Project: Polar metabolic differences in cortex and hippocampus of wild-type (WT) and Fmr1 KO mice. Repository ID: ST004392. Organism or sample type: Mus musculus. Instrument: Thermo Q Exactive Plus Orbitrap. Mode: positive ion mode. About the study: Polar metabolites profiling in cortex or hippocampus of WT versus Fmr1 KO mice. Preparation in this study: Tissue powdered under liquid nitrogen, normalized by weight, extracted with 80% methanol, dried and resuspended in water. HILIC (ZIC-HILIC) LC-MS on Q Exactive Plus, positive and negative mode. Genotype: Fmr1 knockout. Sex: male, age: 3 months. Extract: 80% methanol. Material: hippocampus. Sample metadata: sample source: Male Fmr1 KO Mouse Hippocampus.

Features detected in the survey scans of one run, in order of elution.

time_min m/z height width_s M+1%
14.15 761.321 3.4e5 13 -
14.15 761.196 2.7e5 26 -
14.15 812.074 1.8e5 19 62
14.15 840.449 1.1e5 16 -
14.15 840.598 1.0e5 9 -
14.15 792.531 6.3e4 9 -
14.15 760.068 4.9e4 15 -
14.17 761.259 3.4e5 18 -
14.17 812.008 2.1e5 13 -
14.17 716.595 1.4e5 20 -
14.17 869.793 1.2e5 6 -
14.17 812.409 9.8e4 12 -
14.17 810.873 8.1e4 15 -
14.17 762.385 7.7e4 18 -
14.20 716.655 1.7e5 16 -
14.20 870.007 1.3e5 20 -
14.20 869.723 1.1e5 15 -
14.20 155.982 4.6e4 28 -
14.20 164.128 4.2e4 13 -
14.20 202.216 4.0e4 12 -
14.20 172.097 3.7e4 10 -
14.22 761.445 2.1e5 19 -
14.22 934.939 1.0e5 15 -
14.22 813.278 8.3e4 13 -
14.22 716.418 7.4e4 25 -
14.22 813.143 6.6e4 28 -
14.22 932.829 6.4e4 10 -
14.22 175.131 4.4e4 12 -
14.24 812.208 2.2e5 7 -
14.24 811.741 8.8e4 20 -
14.27 120.081 5.1e4 26 -
14.29 215.154 3.8e5 10 -
14.29 158.083 9.2e4 29 -
14.29 172.112 5.0e4 31 -
14.29 112.051 4.0e4 16 -
14.32 884.892 1.6e5 6 -
14.32 884.787 1.5e5 13 -
14.32 85.077 5.6e4 44 -
14.32 243.185 5.3e4 6 -
14.34 716.773 1.4e5 19 -
